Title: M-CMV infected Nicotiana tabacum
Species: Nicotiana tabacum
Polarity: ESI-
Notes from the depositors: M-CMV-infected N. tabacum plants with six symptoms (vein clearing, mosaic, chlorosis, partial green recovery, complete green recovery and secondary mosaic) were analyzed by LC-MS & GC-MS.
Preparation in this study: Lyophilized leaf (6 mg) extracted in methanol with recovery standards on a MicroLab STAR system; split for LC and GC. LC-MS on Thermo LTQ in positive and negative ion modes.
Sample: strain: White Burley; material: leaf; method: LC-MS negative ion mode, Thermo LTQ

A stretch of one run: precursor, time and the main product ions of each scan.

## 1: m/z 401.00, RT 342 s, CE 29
311.18 : 100
339.29 : 57
357.39 : 98
369.23 : 54
372.78 : 38
382.39 : 40
383.35 : 60
384.31 : 93
385.30 : 52
401.18 : 76

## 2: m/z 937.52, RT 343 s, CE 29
497.39 : 4
540.22 : 3
555.29 : 35
628.30 : 4
905.75 : 4
907.52 : 100
908.59 : 24

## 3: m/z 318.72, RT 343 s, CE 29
217.12 : 3
285.26 : 18
297.52 : 19
298.48 : 100
299.62 : 19
303.22 : 5
318.49 : 81

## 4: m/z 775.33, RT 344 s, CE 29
277.23 : 100
278.21 : 11
513.06 : 9

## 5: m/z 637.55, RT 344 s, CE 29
316.81 : 3
317.62 : 52
318.53 : 100
319.64 : 3
505.39 : 22
506.43 : 6

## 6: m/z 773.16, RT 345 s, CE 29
277.19 : 100
513.16 : 9
641.68 : 3

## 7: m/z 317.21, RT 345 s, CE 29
272.34 : 3
285.03 : 2
297.67 : 40
298.65 : 100

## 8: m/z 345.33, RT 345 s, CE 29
313.24 : 100
314.35 : 24
331.19 : 31
332.28 : 8

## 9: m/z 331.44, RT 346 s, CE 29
313.21 : 100
314.26 : 25
331.27 : 28

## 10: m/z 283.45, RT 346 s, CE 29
265.26 : 87
266.36 : 14
283.22 : 100

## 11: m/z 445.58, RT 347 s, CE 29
191.03 : 14
295.28 : 6
313.32 : 100
314.32 : 21
331.18 : 19
332.29 : 5
415.34 : 39
416.42 : 12
427.39 : 14
428.38 : 5

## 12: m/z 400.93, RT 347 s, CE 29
268.83 : 14
283.29 : 100
309.78 : 12
311.57 : 39
339.15 : 16
356.64 : 22
357.53 : 31
369.41 : 19
371.44 : 11
383.26 : 20

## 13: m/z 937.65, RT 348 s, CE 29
379.12 : 7
397.26 : 5
540.33 : 4
555.28 : 38
628.35 : 4
657.20 : 7
659.26 : 7
905.61 : 4
907.60 : 100
908.60 : 45

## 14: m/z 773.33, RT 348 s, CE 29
277.20 : 100
513.05 : 8
537.28 : 2
641.62 : 19

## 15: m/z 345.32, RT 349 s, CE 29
313.27 : 100
314.23 : 22
331.36 : 34
332.44 : 8

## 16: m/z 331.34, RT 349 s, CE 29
313.30 : 100
314.24 : 23
331.32 : 32

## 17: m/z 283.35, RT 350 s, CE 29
239.34 : 3
265.23 : 87
266.29 : 13
283.24 : 100

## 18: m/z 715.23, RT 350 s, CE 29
271.31 : 5
279.14 : 5
283.33 : 100
532.79 : 15
533.63 : 42
534.54 : 6
550.54 : 5
551.51 : 19
640.95 : 3
684.72 : 6

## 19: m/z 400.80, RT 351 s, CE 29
245.22 : 53
357.49 : 75
360.11 : 30
369.48 : 32
371.02 : 26
373.39 : 64
383.43 : 100
384.57 : 33
385.50 : 66
398.79 : 38

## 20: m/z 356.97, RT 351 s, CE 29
295.22 : 19
296.33 : 5
313.25 : 100
314.16 : 28
331.44 : 16
332.43 : 4
355.09 : 2

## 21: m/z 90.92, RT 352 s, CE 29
70.83 : 2
88.96 : 2
90.79 : 100

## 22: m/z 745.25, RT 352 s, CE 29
249.08 : 47
277.16 : 100
485.25 : 5
513.19 : 10
743.72 : 2

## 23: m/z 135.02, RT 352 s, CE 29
90.79 : 100
102.79 : 3
116.85 : 2
134.91 : 20

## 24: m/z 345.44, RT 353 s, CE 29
313.30 : 100
314.26 : 24
331.38 : 32
332.36 : 8

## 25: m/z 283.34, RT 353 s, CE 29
143.04 : 4
187.73 : 2
221.10 : 2
238.90 : 3
240.41 : 3
252.91 : 3
265.34 : 77
266.22 : 37
283.32 : 100

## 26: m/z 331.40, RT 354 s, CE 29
313.32 : 100
314.26 : 23
331.34 : 29

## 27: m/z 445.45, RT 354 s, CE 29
191.01 : 13
295.35 : 6
313.30 : 100
314.35 : 22
331.39 : 23
332.41 : 5
415.39 : 39
416.45 : 14
427.38 : 15
428.46 : 5

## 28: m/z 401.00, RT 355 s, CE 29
281.26 : 43
283.16 : 62
331.22 : 76
333.31 : 45
357.20 : 59
364.75 : 47
383.38 : 100
384.29 : 49
386.35 : 80
401.20 : 61

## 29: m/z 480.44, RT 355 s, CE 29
408.64 : 12
409.50 : 100
410.55 : 18
421.45 : 3
424.27 : 74
425.32 : 21
437.33 : 4

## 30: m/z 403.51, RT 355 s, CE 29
148.83 : 11
313.27 : 77
314.29 : 16
331.30 : 17
332.27 : 4
387.31 : 100
388.35 : 29
